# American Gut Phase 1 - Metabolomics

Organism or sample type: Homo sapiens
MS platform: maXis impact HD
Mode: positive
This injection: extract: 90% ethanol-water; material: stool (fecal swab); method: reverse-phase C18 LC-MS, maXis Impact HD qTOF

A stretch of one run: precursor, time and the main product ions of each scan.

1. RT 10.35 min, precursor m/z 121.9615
121.940 3
121.965 100
122.072 5
122.096 14

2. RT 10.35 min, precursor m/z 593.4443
81.026 3
89.049 2
90.978 2
97.091 3
101.095 2
117.090 2
165.138 2
181.951 2
218.914 2
241.195 3
273.260 2
280.283 3
285.127 2
308.290 2
474.315 2
505.333 3
525.288 5
525.389 2
587.120 3
588.312 2
590.378 2
590.559 3
591.366 4
591.410 3
591.470 3
591.580 4
591.915 2
593.449 100

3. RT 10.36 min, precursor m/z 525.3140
95.085 18
147.115 27
162.993 16
230.989 13
233.114 14
246.305 23
258.294 18
264.265 14
284.297 10
327.188 17
386.981 13
393.233 16
466.922 14
476.519 11
479.408 19
482.953 10
508.409 11
509.405 17
513.702 15
522.595 100
523.283 30
523.502 37
523.565 40
523.603 49
523.661 14

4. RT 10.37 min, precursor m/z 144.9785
121.965 100
131.961 19
144.981 36

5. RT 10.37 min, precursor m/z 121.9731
121.966 100

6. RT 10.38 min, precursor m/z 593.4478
85.100 3
102.099 1
113.130 4
127.146 1
200.115 2
253.294 1
299.041 2
306.288 2
311.321 3
312.260 2
313.320 1
340.362 2
349.285 2
369.374 2
381.968 2
461.086 2
479.326 1
525.282 3
526.296 2
535.257 2
535.656 1
578.565 2
582.944 2
590.523 3
590.589 2
591.396 2
591.561 3
593.453 100

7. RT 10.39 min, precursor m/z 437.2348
87.044 6
98.984 24
100.986 4
168.993 4
182.153 6
186.226 5
214.255 4
219.210 5
239.142 3
267.157 4
308.243 4
311.966 4
317.135 4
317.245 6
319.192 4
374.081 3
377.133 3
398.193 4
437.236 100

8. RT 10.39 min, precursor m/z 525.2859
203.176 3
252.879 2
270.309 2
278.096 3
290.149 3
349.349 4
370.255 3
376.948 2
385.367 3
390.996 3
453.430 2
479.438 2
481.363 2
484.855 2
484.965 3
513.937 3
522.342 2
522.506 5
522.560 7
522.598 21
523.230 2
523.272 4
523.347 2
523.558 5
523.595 9
525.287 100

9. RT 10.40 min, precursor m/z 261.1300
90.978 14
170.097 4
217.102 6
218.125 4
221.152 5
232.754 7
261.129 100

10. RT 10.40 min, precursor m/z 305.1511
91.053 100
160.901 64
168.035 31
170.035 30
212.232 93
255.267 49
258.017 62
259.001 28
289.119 28
303.131 46
303.190 30

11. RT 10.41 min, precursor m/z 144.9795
121.966 100
123.967 3
131.962 25
144.981 43

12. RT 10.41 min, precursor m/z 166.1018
83.059 30
84.047 14
110.069 11
122.084 7
124.087 100
125.087 9
138.101 9
148.090 15
149.082 6

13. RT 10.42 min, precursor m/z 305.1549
87.977 13
91.055 8
92.059 3
105.005 3
113.062 4
162.138 4
168.044 4
169.028 3
171.034 6
172.986 4
212.241 14
284.028 3
303.142 7
305.156 100

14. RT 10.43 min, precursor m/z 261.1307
90.976 4
126.026 4
195.076 4
219.152 4
223.994 3
235.120 3
261.129 100

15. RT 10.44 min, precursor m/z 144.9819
121.966 100
122.968 2
131.962 20
144.982 27

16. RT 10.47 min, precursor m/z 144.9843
121.966 100
123.964 3
131.962 16
144.982 40

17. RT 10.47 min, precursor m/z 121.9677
82.064 4
121.965 100

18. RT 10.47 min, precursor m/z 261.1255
105.007 100
147.105 72

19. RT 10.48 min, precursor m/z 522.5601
80.948 41
117.960 71
120.972 45
146.104 39
175.955 41
177.113 39
230.888 37
242.294 100
246.807 75
257.093 37
284.288 37
323.114 39
343.224 94
367.030 37
386.981 37
405.251 49
415.983 53
430.363 73
457.233 43
478.312 61
479.329 63
480.330 43
483.019 69
502.482 47
503.308 90
519.344 57
520.317 45
520.520 80

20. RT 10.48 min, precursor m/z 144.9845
121.965 100
131.961 22
144.981 37

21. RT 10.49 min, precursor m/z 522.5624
90.976 9
144.136 6
155.137 5
190.999 5
198.128 5
201.161 6
270.273 10
271.289 8
282.270 5
282.833 9
317.284 5
354.922 5
383.031 8
408.023 10
437.264 5
446.238 5
479.056 5
479.333 15
479.424 7
481.323 7
501.521 7
503.300 21
520.345 5
520.432 7
520.482 12
520.546 6
520.586 7
522.560 100

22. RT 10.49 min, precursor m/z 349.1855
185.079 6
210.158 9
227.193 13
281.131 6
306.160 6
333.145 7
347.115 8
347.150 5
349.183 100

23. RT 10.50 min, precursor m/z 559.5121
87.044 4
90.977 3
133.088 5
193.120 3
198.119 4
226.114 2
283.246 4
312.278 3
350.307 4
385.224 5
411.276 3
456.379 3
459.299 3
469.348 3
487.512 3
493.040 3
515.327 2
516.315 4
521.249 3
541.546 3
542.160 3
548.278 4
556.358 3
556.466 4
556.515 5
557.368 3
557.586 4
559.518 100

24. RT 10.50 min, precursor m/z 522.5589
89.060 15
124.111 6
147.012 7
181.032 13
220.121 9
242.250 8
267.091 7
270.286 8
280.287 5
284.284 7
343.256 7
351.018 12
465.248 9
477.342 6
479.315 6
480.311 6
480.340 5
481.372 5
482.263 5
485.293 8
487.425 5
501.308 8
503.308 11
520.328 5
520.479 6
520.538 9
520.582 6
522.562 100
